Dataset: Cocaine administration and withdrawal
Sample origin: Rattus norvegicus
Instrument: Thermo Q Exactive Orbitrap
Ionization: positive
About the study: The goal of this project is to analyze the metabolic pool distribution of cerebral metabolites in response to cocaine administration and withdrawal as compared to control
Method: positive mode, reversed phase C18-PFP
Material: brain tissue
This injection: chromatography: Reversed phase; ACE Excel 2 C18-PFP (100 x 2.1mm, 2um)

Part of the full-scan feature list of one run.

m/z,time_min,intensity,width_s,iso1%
405.8,4.08,8.4e4,2,-
940.0,4.08,4.2e4,3,-
930.1,4.08,3.6e4,3,-
400.1,4.08,2.8e4,1,-
389.2,4.08,2.6e4,3,-
582.3,4.08,5.6e4,2,21
407.4,4.08,3.3e4,2,38
996.7,4.08,2.9e4,3,95
363.0,4.09,3.5e4,2,-
241.2,4.09,3.0e4,3,-
940.5,4.09,2.9e4,4,-
328.2,4.09,2.5e4,6,-
983.7,4.10,4.9e4,4,-
362.2,4.10,3.1e4,3,-
129.2,4.11,9.8e4,3,-
161.1,4.11,7.5e4,10,-
991.5,4.11,7.0e4,3,61
983.1,4.11,5.9e4,4,63
300.3,4.11,5.4e4,2,-
103.2,4.11,4.8e4,63,-
623.9,4.11,4.5e4,1,-
612.8,4.11,3.9e4,4,-
301.2,4.11,3.6e4,3,-
604.4,4.11,3.5e4,2,-
414.7,4.11,3.0e4,2,-
306.2,4.11,2.6e4,4,-
160.2,4.11,4.2e4,22,-
422.0,4.11,3.8e4,3,-
302.2,4.11,3.8e4,3,-
403.3,4.11,3.0e4,2,-
935.0,4.11,2.6e4,3,-
861.4,4.12,8.3e4,2,-
992.1,4.12,4.1e4,6,-
303.2,4.12,2.7e4,3,-
254.1,4.12,2.7e4,4,-
862.1,4.13,8.5e4,3,-
194.1,4.13,6.2e4,4,-
326.1,4.13,4.9e4,3,-
331.2,4.13,4.7e4,5,-
871.4,4.13,4.3e4,3,44
94.5,4.13,3.0e4,3,-
304.1,4.13,2.9e4,5,-
643.5,4.14,1.1e5,2,26
436.7,4.14,8.0e4,4,-
417.9,4.14,4.5e4,2,30
626.3,4.14,3.4e4,2,-
429.4,4.14,3.2e4,3,-
636.5,4.14,3.0e4,2,-
634.8,4.14,3.7e4,2,-
423.6,4.14,3.4e4,2,-
278.1,4.14,3.2e4,2,-
228.1,4.14,3.0e4,10,-
308.2,4.15,3.0e4,3,-
905.5,4.15,2.5e4,6,-
888.4,4.15,2.4e4,4,-
870.5,4.16,4.5e4,3,-
949.4,4.16,3.1e4,3,-
896.9,4.16,2.9e4,4,-
445.1,4.17,5.6e4,2,-
432.7,4.17,4.8e4,3,-
667.8,4.17,3.3e4,2,-
648.5,4.17,2.8e4,3,-
332.3,4.17,2.5e4,6,-
451.4,4.17,9.7e4,2,24
656.9,4.17,5.4e4,3,26
438.3,4.17,5.1e4,2,-
997.7,4.17,2.8e4,2,48
346.2,4.18,7.7e4,2,-
450.2,4.18,4.2e4,3,-
347.3,4.18,4.1e4,2,34
298.2,4.19,7.6e4,2,-
299.3,4.19,4.6e4,3,-
315.1,4.19,4.6e4,2,-
316.1,4.19,4.5e4,2,-
458.8,4.19,7.2e4,3,26
453.1,4.19,6.3e4,3,-
678.9,4.19,3.5e4,2,-
448.0,4.19,2.8e4,2,-
689.9,4.19,2.8e4,3,-
466.3,4.20,7.3e4,2,15
447.1,4.20,4.1e4,4,-
282.3,4.20,2.6e4,2,-
224.1,4.21,6.2e4,3,-
493.3,4.22,2.8e4,11,-
480.8,4.22,9.6e4,1,-
462.0,4.22,8.0e4,2,-
473.4,4.22,6.8e4,3,-
474.4,4.22,4.4e4,3,-
468.2,4.22,3.9e4,3,-
692.7,4.22,2.4e4,3,-
294.3,4.23,5.6e4,2,-
285.3,4.23,2.5e4,3,-
286.2,4.24,7.3e4,3,-
287.2,4.24,3.8e4,3,-
731.5,4.24,9.1e4,2,-
494.4,4.24,7.5e4,3,-
488.1,4.24,6.7e4,2,-
495.4,4.25,8.3e4,3,30
482.3,4.25,7.8e4,3,29
476.6,4.25,6.2e4,2,42
489.1,4.25,4.9e4,1,-
461.5,4.25,2.6e4,2,-
391.1,4.25,2.6e4,3,-
868.5,4.26,6.3e4,3,-
268.4,4.26,2.8e4,9,-
491.4,4.27,4.6e4,3,41
510.1,4.27,1.1e5,3,-
497.2,4.27,8.2e4,2,23
753.6,4.27,7.2e4,2,20
503.7,4.27,6.3e4,2,-
502.8,4.27,6.1e4,2,-
490.9,4.27,3.3e4,4,-
390.3,4.28,3.6e4,2,-
917.1,4.28,3.4e4,3,-
517.5,4.29,7.0e4,3,-
511.6,4.29,5.4e4,3,33
506.6,4.29,3.2e4,2,-
512.0,4.29,9.9e4,4,-
506.0,4.29,8.9e4,2,-
775.3,4.29,4.9e4,2,-
776.1,4.29,4.7e4,3,-
518.8,4.29,4.0e4,2,50
368.3,4.29,3.7e4,8,-
887.0,4.29,2.6e4,3,72
272.1,4.29,2.5e4,4,-
977.4,4.30,4.8e4,3,-
978.8,4.30,2.4e4,3,-
520.6,4.32,1.2e5,2,-
526.4,4.32,9.3e4,2,-
532.2,4.32,8.2e4,1,52
307.1,4.32,7.8e4,2,30
906.8,4.32,3.7e4,6,-
815.1,4.32,3.4e4,3,-
324.2,4.32,3.3e4,3,-
329.3,4.32,2.9e4,10,-
323.4,4.32,2.8e4,3,-
178.1,4.32,2.8e4,3,-
914.5,4.33,4.8e4,3,-
851.7,4.33,3.3e4,3,-
839.6,4.33,3.0e4,2,32
541.1,4.34,9.0e4,2,-
554.2,4.34,8.9e4,2,-
546.7,4.34,8.8e4,1,-
535.4,4.34,7.5e4,1,31
394.4,4.34,7.3e4,2,38
911.1,4.34,6.3e4,4,45
819.6,4.34,4.6e4,2,67
976.6,4.34,4.4e4,3,-
872.0,4.34,4.1e4,2,-
993.2,4.34,3.5e4,2,-
999.1,4.34,3.4e4,5,28
176.1,4.34,2.8e4,41,-
868.8,4.35,5.4e4,2,-
984.2,4.35,4.7e4,6,-
832.9,4.35,4.5e4,3,-
779.4,4.35,4.4e4,3,-
561.5,4.35,5.6e4,2,-
752.6,4.35,4.3e4,3,-
912.8,4.35,3.0e4,3,-
985.5,4.35,2.7e4,4,-
991.8,4.35,2.6e4,2,-
555.8,4.36,7.6e4,3,-
550.0,4.36,6.3e4,2,27
955.8,4.36,5.8e4,3,-
881.0,4.36,4.7e4,3,-
841.6,4.36,4.0e4,3,36
824.1,4.36,2.6e4,4,-
870.9,4.37,6.0e4,3,-
562.6,4.37,4.2e4,2,-
937.7,4.37,3.8e4,3,-
564.2,4.37,3.4e4,3,49
445.4,4.37,2.8e4,1,-
583.5,4.37,8.3e4,2,-
927.1,4.37,7.4e4,3,18
570.6,4.37,7.4e4,3,15
959.8,4.37,7.0e4,2,-
564.8,4.37,5.1e4,3,-
997.2,4.37,4.9e4,5,-
859.2,4.37,4.7e4,3,-
117.2,4.37,3.8e4,16,-
570.2,4.37,3.2e4,3,-
441.0,4.37,2.9e4,2,-
268.9,4.37,2.7e4,7,-
233.2,4.37,2.4e4,10,-
576.1,4.38,5.8e4,2,-
863.6,4.38,3.2e4,3,43
436.1,4.38,2.7e4,2,41
988.5,4.39,5.2e4,3,-
992.5,4.39,4.4e4,3,-
972.7,4.39,3.1e4,6,-
204.8,4.40,1.2e5,12,-
242.0,4.40,8.6e4,2,-
590.7,4.40,7.4e4,2,36
231.1,4.40,4.7e4,2,-
953.2,4.40,4.6e4,3,-
452.3,4.40,4.4e4,2,-
943.1,4.40,4.0e4,3,-
592.3,4.40,3.2e4,3,-
960.4,4.40,3.1e4,4,-
243.1,4.40,2.8e4,3,-
434.9,4.40,2.8e4,2,-
214.1,4.40,2.8e4,4,-
439.1,4.40,2.4e4,2,-
454.4,4.40,1.0e5,6,33
597.0,4.40,7.1e4,2,-
598.1,4.40,5.3e4,3,-
596.2,4.40,4.9e4,3,-
584.8,4.40,4.7e4,3,-
175.0,4.40,4.7e4,52,-
463.0,4.41,8.0e4,2,-
464.1,4.41,6.6e4,2,-
929.5,4.41,5.4e4,2,-
944.4,4.41,4.9e4,2,-
458.6,4.41,2.9e4,2,46
450.1,4.41,2.7e4,3,-
605.5,4.42,6.2e4,2,-
330.1,4.42,5.1e4,3,-
599.5,4.42,4.8e4,2,32
594.2,4.42,4.4e4,3,-
864.1,4.42,2.8e4,4,-
206.9,4.42,5.9e4,15,-
457.1,4.42,3.4e4,4,-
614.5,4.43,5.8e4,2,-
627.5,4.43,5.4e4,3,-
620.2,4.43,5.4e4,3,-
155.1,4.43,4.4e4,43,-
621.5,4.43,3.6e4,2,-
469.6,4.43,3.3e4,2,-
930.3,4.43,2.6e4,2,87
465.3,4.43,2.5e4,3,-
332.2,4.43,2.5e4,2,-
219.1,4.43,2.4e4,24,-
904.0,4.44,3.7e4,4,-
476.5,4.44,3.6e4,2,-
994.3,4.44,3.6e4,3,-
926.3,4.44,2.4e4,4,-
486.2,4.45,9.6e4,4,43
484.8,4.45,8.5e4,3,-
467.7,4.45,4.7e4,2,40
642.4,4.45,4.4e4,2,-
481.4,4.45,4.1e4,2,48
623.2,4.45,3.8e4,2,59
636.0,4.45,3.7e4,1,-
480.5,4.45,3.3e4,2,-
472.3,4.45,2.9e4,4,-
230.1,4.45,2.6e4,4,-
485.1,4.45,4.5e4,3,-
913.1,4.45,3.0e4,4,-
496.0,4.46,9.9e4,2,-
497.2,4.46,6.0e4,2,-
478.9,4.46,5.6e4,2,-
649.5,4.46,4.3e4,3,-
644.2,4.46,2.9e4,3,32
928.4,4.46,2.8e4,6,-
483.3,4.46,2.7e4,3,-
493.1,4.46,2.6e4,4,-
638.0,4.46,2.5e4,2,-
907.0,4.47,2.9e4,3,73
494.0,4.47,2.7e4,3,53
506.1,4.47,2.4e4,3,-
669.9,4.48,9.4e4,2,-
507.0,4.48,8.8e4,3,-
97.9,4.48,7.1e4,112,-
290.2,4.48,6.4e4,2,-
995.3,4.48,5.3e4,1,-
502.8,4.48,4.7e4,1,-
489.9,4.48,3.2e4,3,-
671.4,4.48,3.0e4,2,-
289.2,4.48,2.8e4,2,-
291.2,4.48,2.5e4,3,-
509.4,4.48,4.1e4,3,-
503.7,4.48,4.1e4,2,-
498.4,4.48,3.7e4,3,48
508.4,4.48,3.3e4,4,-
187.0,4.49,9.5e4,40,-
204.1,4.49,9.4e4,3,-
519.3,4.49,6.3e4,2,52
513.8,4.49,4.7e4,2,-
505.0,4.49,3.5e4,2,-
500.8,4.49,3.4e4,3,-
514.8,4.49,3.3e4,2,-
523.5,4.49,2.6e4,3,-
524.7,4.50,3.1e4,3,-
896.4,4.50,2.5e4,4,58
959.4,4.50,2.4e4,5,-
465.6,4.50,1.2e5,2,28
529.0,4.50,7.8e4,2,-
283.8,4.50,5.9e4,2,-
699.3,4.50,5.6e4,3,-
530.2,4.50,5.4e4,2,-
512.3,4.50,4.9e4,3,-
255.2,4.50,4.3e4,3,-
996.4,4.50,4.1e4,5,71
470.2,4.50,3.3e4,2,-
364.7,4.50,3.2e4,1,-
687.8,4.50,3.2e4,3,-
912.5,4.50,2.8e4,1,-
862.1,4.51,7.5e4,2,-
464.9,4.51,6.6e4,1,-
470.8,4.51,5.1e4,3,-
450.4,4.51,3.7e4,2,-
946.0,4.51,3.3e4,2,-
532.2,4.51,3.2e4,2,-
511.8,4.51,3.2e4,2,-
952.5,4.51,2.6e4,3,-
868.6,4.52,7.2e4,4,-
539.9,4.52,6.7e4,3,-
714.0,4.52,6.2e4,1,-
449.5,4.52,6.1e4,2,-
918.0,4.52,5.6e4,4,45
535.7,4.52,5.3e4,2,-
531.3,4.52,4.3e4,2,-
232.1,4.52,3.9e4,3,-
522.9,4.52,3.8e4,2,-
448.5,4.52,3.4e4,2,-
536.8,4.52,3.0e4,2,-
384.2,4.52,2.9e4,4,26
433.0,4.52,2.7e4,4,-
208.2,4.53,9.2e4,4,-
231.1,4.53,7.4e4,2,-
541.2,4.53,5.6e4,2,54
992.4,4.53,4.5e4,4,-
926.1,4.53,4.1e4,5,-
268.0,4.53,3.6e4,2,-
527.2,4.53,3.5e4,3,-
434.1,4.53,3.3e4,2,-
537.7,4.53,3.2e4,3,-
340.1,4.53,3.0e4,4,-
207.3,4.53,2.9e4,3,-
434.6,4.53,2.8e4,2,-
317.2,4.53,2.8e4,2,-
714.7,4.53,2.6e4,3,59
533.9,4.53,4.9e4,2,-
728.5,4.53,4.7e4,2,-
538.3,4.53,4.6e4,2,-
546.8,4.53,3.9e4,2,-
389.4,4.53,3.1e4,4,-
547.8,4.53,2.9e4,2,-
542.7,4.53,2.7e4,2,-
552.4,4.53,2.7e4,2,-
730.6,4.53,2.5e4,2,-
254.5,4.53,2.4e4,5,-
562.0,4.54,7.9e4,3,-
544.9,4.54,4.0e4,3,19
553.4,4.54,4.0e4,3,23
869.8,4.54,3.8e4,3,-
731.4,4.54,2.5e4,2,-
989.5,4.55,6.0e4,3,-
743.3,4.55,3.7e4,4,-
549.2,4.55,3.6e4,3,-
558.0,4.55,3.4e4,3,-
563.4,4.55,2.9e4,3,-
179.4,4.55,2.5e4,5,-
573.1,4.55,8.3e4,2,52
564.4,4.55,4.2e4,2,-
86.6,4.55,4.1e4,9,-
560.1,4.55,3.7e4,2,-
757.9,4.55,2.9e4,1,-
994.0,4.55,2.8e4,2,-
984.1,4.56,4.1e4,5,50
332.0,4.56,3.7e4,2,-
314.2,4.56,3.3e4,2,-
555.9,4.56,3.0e4,2,-
315.2,4.56,2.9e4,2,-
268.4,4.56,2.6e4,2,-
584.2,4.57,9.4e4,2,40
331.0,4.57,5.5e4,2,-
239.2,4.57,4.7e4,3,-
579.7,4.57,4.6e4,2,-
566.8,4.57,4.1e4,2,34
922.7,4.57,3.8e4,4,-
772.9,4.57,3.6e4,2,-
817.5,4.57,3.5e4,5,-
575.8,4.57,3.2e4,3,-
926.6,4.57,3.2e4,5,75
256.0,4.58,1.1e5,2,-
261.2,4.58,4.3e4,3,-
578.1,4.58,3.8e4,3,-
582.5,4.58,3.3e4,2,-
830.7,4.58,3.1e4,3,-
575.4,4.58,2.4e4,2,-
595.1,4.58,5.7e4,2,-
992.8,4.58,5.2e4,5,-
596.4,4.58,4.4e4,3,28
586.7,4.58,4.3e4,3,35
193.4,4.58,4.2e4,2,-
582.0,4.58,3.7e4,3,-
918.4,4.58,2.8e4,3,-
802.0,4.58,2.6e4,2,-
606.1,4.59,5.8e4,2,-
95.0,4.59,4.1e4,3,-
322.2,4.59,3.9e4,2,-
612.4,4.60,2.7e4,3,-
597.0,4.60,2.6e4,3,-
205.4,4.60,3.3e4,3,-
728.6,4.60,2.8e4,3,-
608.8,4.60,2.8e4,4,-
925.3,4.60,2.4e4,2,-
833.2,4.61,5.1e4,2,-
973.0,4.61,4.7e4,3,-
